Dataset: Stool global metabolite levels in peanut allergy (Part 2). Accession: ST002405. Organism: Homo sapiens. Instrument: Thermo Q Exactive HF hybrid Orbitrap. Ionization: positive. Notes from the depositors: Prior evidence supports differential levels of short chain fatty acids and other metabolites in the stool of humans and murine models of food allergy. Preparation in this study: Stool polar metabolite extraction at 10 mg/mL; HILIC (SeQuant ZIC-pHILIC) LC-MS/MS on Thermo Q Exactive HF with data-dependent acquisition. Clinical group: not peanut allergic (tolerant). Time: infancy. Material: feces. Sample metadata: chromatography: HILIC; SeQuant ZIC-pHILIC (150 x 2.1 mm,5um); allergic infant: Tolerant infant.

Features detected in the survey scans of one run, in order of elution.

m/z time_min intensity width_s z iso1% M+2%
198.098 11.62 9.1e6 14 1 3 -
252.108 11.62 1.9e6 9 1 6 -
175.072 11.64 9.1e7 12 1 6 -
80.050 11.64 5.8e6 216 - - -
290.136 11.64 1.3e6 13 1 11 -
115.087 11.67 9.5e5 10 - - -
157.098 11.67 9.4e5 12 - - -
158.082 11.67 9.3e5 9 - - -
175.108 11.70 9.9e7 13 1 7 -
84.045 11.70 2.2e6 12 - - -
154.075 11.70 1.5e6 9 - - -
290.134 11.70 1.1e6 16 1 13 -
148.061 11.72 8.7e7 13 1 4 -
104.052 11.72 9.7e5 4 - - -
264.119 11.74 3.7e8 14 1 10 1
102.056 11.74 1.1e6 12 - - -
104.090 11.77 2.3e6 7 - - -
264.196 11.77 1.3e6 18 1 10 -
264.043 11.79 1.1e6 9 - - -
69.034 11.82 5.2e6 8 - - -
104.052 11.82 3.5e6 10 - - -
100.076 11.84 3.8e6 7 1 6 -
104.090 11.84 3.6e6 10 - - -
128.071 11.84 1.1e6 18 - - -
104.071 11.93 6.7e8 21 1 6 -
87.045 11.93 1.0e8 19 1 4 -
86.061 11.93 8.6e7 19 1 4 -
69.034 11.93 6.8e6 7 1 3 -
100.076 11.93 6.5e6 5 1 3 -
118.087 11.95 1.1e8 18 1 3 -
101.060 11.95 8.8e6 17 - - -
105.068 11.95 1.3e6 19 - - -
104.090 12.00 3.4e6 7 - - -
134.045 12.00 1.9e6 7 - - -
104.053 12.02 2.4e6 5 - - -
176.055 12.02 9.1e5 5 - - -
134.045 12.07 1.8e6 5 - - -
230.187 12.09 8.3e7 19 - - -
187.181 12.09 1.2e7 16 1 3 -
266.124 12.09 6.1e6 11 1 5 -
176.056 12.09 2.1e6 13 1 6 -
76.040 12.12 2.8e7 15 1 1 -
104.052 12.12 1.6e6 13 - - -
106.050 12.16 1.7e7 15 1 1 -
231.190 12.16 7.9e6 13 1 3 -
118.062 12.18 7.1e6 11 1 1 -
134.082 12.25 3.0e6 12 - - -
164.092 12.29 1.3e6 39 1 5 7
176.103 12.31 7.8e7 15 1 7 -
159.077 12.31 1.4e7 15 1 3 -
198.085 12.31 1.2e7 16 1 2 -
212.095 12.38 1.0e7 193 1 3 1
173.165 12.45 5.0e7 22 1 10 -
246.156 12.45 3.4e6 14 1 3 -
201.160 12.45 3.1e6 16 - - -
156.139 12.45 1.6e6 20 1 4 -
176.067 12.49 1.2e6 10 1 4 -
168.029 12.53 1.5e7 22 1 6 -
180.087 12.53 3.3e6 45 1 3 -
120.066 12.53 1.8e6 33 - - -
218.150 12.56 1.1e6 13 1 5 -
175.072 12.58 3.4e6 23 1 3 -
162.076 12.64 2.7e6 35 1 3 -
134.082 12.67 4.9e6 14 1 2 -
170.166 12.71 1.2e6 49 - - -
89.108 12.71 1.1e6 93 - - -
172.072 12.73 1.3e6 14 1 3 -
245.075 12.75 9.3e6 17 1 2 -
223.093 12.75 2.0e6 12 1 2 -
92.071 12.79 1.2e7 23 1 2 -
169.098 12.90 9.5e5 88 - - -
218.150 13.17 9.3e6 17 1 6 -
132.102 13.17 1.1e6 153 - - -
159.149 13.46 3.8e7 45 1 9 -
142.123 13.46 1.7e6 24 - - -
146.097 13.69 1.6e6 45 1 5 4
122.097 13.72 5.4e7 53 1 9 -
105.070 13.72 2.6e7 50 1 9 -
116.071 13.76 1.5e7 5 1 3 3
146.118 13.76 1.4e7 5 1 4 -
104.071 13.76 1.4e7 5 - - -
90.056 13.76 3.7e6 7 1 1 -
118.087 13.76 3.5e6 7 1 2 -
264.119 13.76 2.6e6 5 1 3 -
164.092 13.76 2.1e6 5 1 2 -
87.045 13.76 1.3e6 5 - - -
86.061 13.76 1.2e6 5 - - -
146.118 13.87 9.9e5 5 - - -
235.181 14.08 3.5e6 136 - - -
132.139 14.10 4.2e6 22 1 3 -
128.954 14.13 9.6e5 39 - - -
139.018 14.21 1.6e6 185 - - -
114.092 14.28 1.5e6 117 - - -
145.165 14.43 1.0e6 10 1 7 -
145.102 14.47 9.7e5 9 - - -
145.165 14.49 1.1e6 10 1 9 -
128.107 14.53 2.1e7 28 - - -
145.103 14.53 1.1e6 8 1 8 -
146.131 14.55 1.4e6 54 - - -
129.111 14.60 1.0e6 24 - - -
72.082 14.62 1.0e6 43 - - -
145.102 14.91 1.1e6 9 - - -
145.166 14.95 1.0e6 6 1 8 -
145.165 14.99 1.0e6 12 1 8 -
86.097 15.01 3.3e6 27 1 3 -
145.134 15.05 2.3e8 58 1 9 -
205.155 15.16 1.2e6 16 1 5 5
145.165 15.18 9.4e5 11 - - -
76.076 15.26 2.1e7 30 1 3 -
89.072 15.30 1.1e6 17 - - -
188.116 15.35 7.8e6 9 1 1 -
260.197 15.35 1.7e6 13 1 8 -
375.223 15.35 1.1e6 11 1 13 -
92.071 15.37 3.2e6 19 1 1 -
100.076 15.37 1.7e6 22 - - -
72.082 15.37 1.0e6 10 - - -
375.225 15.37 9.6e5 11 1 14 -
131.091 15.41 1.7e6 7 - - -
235.181 15.41 1.1e6 39 - - -
117.103 15.44 3.0e6 21 1 5 -
131.145 15.44 1.9e6 11 - - -
131.091 15.50 3.3e6 5 - - -
104.089 15.50 1.8e6 7 - - -
131.146 15.53 3.2e6 7 - - -
72.082 15.53 2.5e6 10 - - -
104.126 15.58 2.9e6 7 - - -
131.134 15.60 1.2e6 7 - - -
131.102 15.60 9.2e5 7 - - -
131.092 15.65 5.8e6 4 - - -
104.089 15.65 3.6e6 4 1 8 -
131.145 15.67 6.8e6 11 1 8 -
72.082 15.67 4.2e6 30 - - -
104.127 15.67 4.1e6 7 1 7 -
131.091 15.69 6.9e6 5 1 9 -
153.100 15.69 1.4e6 18 - - -
130.762 15.69 1.1e6 13 3 31 -
131.476 15.69 1.1e6 16 - - -
131.172 15.69 9.8e5 8 - - -
104.108 15.71 6.9e8 28 1 7 -
114.092 15.71 1.6e8 33 1 4 -
131.118 15.74 1.3e9 32 1 8 -
105.105 15.74 1.3e6 24 - - -
261.227 15.76 1.1e6 22 1 23 -
131.146 15.78 6.1e6 10 1 8 -
104.088 15.78 3.5e6 14 - - -
131.134 15.78 1.4e6 8 - - -
261.229 15.78 1.1e6 24 1 23 -
104.127 15.80 4.0e6 10 1 6 -
131.090 15.80 2.2e6 5 - - -
106.112 15.80 1.0e6 20 - - -
114.114 15.80 9.2e5 18 - - -
131.145 15.82 6.8e6 15 1 8 -
104.088 15.82 1.8e6 4 - - -
132.115 15.84 6.9e6 33 1 6 -
131.091 15.84 6.1e6 6 - - -
145.134 15.84 1.4e6 6 - - -
153.100 15.84 1.3e6 14 - - -
131.173 15.84 9.2e5 13 - - -
131.144 15.86 3.6e6 5 - - -
133.122 15.86 2.2e6 32 - - -
104.126 15.86 1.9e6 4 - - -
131.092 15.88 4.7e6 5 - - -
74.097 15.90 7.3e6 28 - - -
104.127 15.90 2.9e6 6 - - -
131.091 15.92 4.8e6 10 - - -
131.103 15.92 1.1e6 14 - - -
131.092 15.97 3.7e6 6 - - -
104.089 15.97 1.8e6 10 1 9 -
104.127 15.97 1.7e6 9 - - -
104.088 16.01 1.8e6 7 - - -
131.091 16.07 2.0e6 8 - - -
90.092 16.11 1.8e6 23 - - -
104.089 16.11 9.3e5 8 - - -
131.092 16.14 1.5e6 4 - - -
131.146 16.14 1.3e6 9 - - -
265.111 16.14 1.1e6 5 - - -
175.144 16.22 9.4e6 17 - - -
265.112 16.35 3.7e6 23 1 5 -
145.134 16.35 2.8e6 41 1 4 -
235.181 16.35 2.7e6 31 - - -
203.151 16.45 1.7e7 22 1 3 -
128.954 16.45 2.0e6 71 - - -
121.041 16.67 1.1e6 10 - - -
138.063 16.73 1.2e6 9 - - -
138.062 16.78 1.4e6 5 - - -
138.121 16.78 1.3e6 18 1 10 -
121.041 16.78 1.3e6 4 - - -
121.089 16.78 1.3e6 10 - - -
138.063 16.82 1.4e6 8 - - -
138.122 16.82 1.1e6 6 - - -
121.041 16.86 1.5e6 5 - - -
235.180 16.88 1.8e6 27 - - -
138.121 16.92 1.7e6 12 - - -
121.090 16.92 1.6e6 10 - - -
138.062 16.97 1.6e6 13 - - -
298.186 16.97 1.1e6 22 - - -
103.055 16.99 5.0e6 52 1 3 -
118.066 16.99 4.8e6 52 - - -
91.055 16.99 2.8e6 50 1 4 -
298.189 16.99 1.0e6 22 - - -
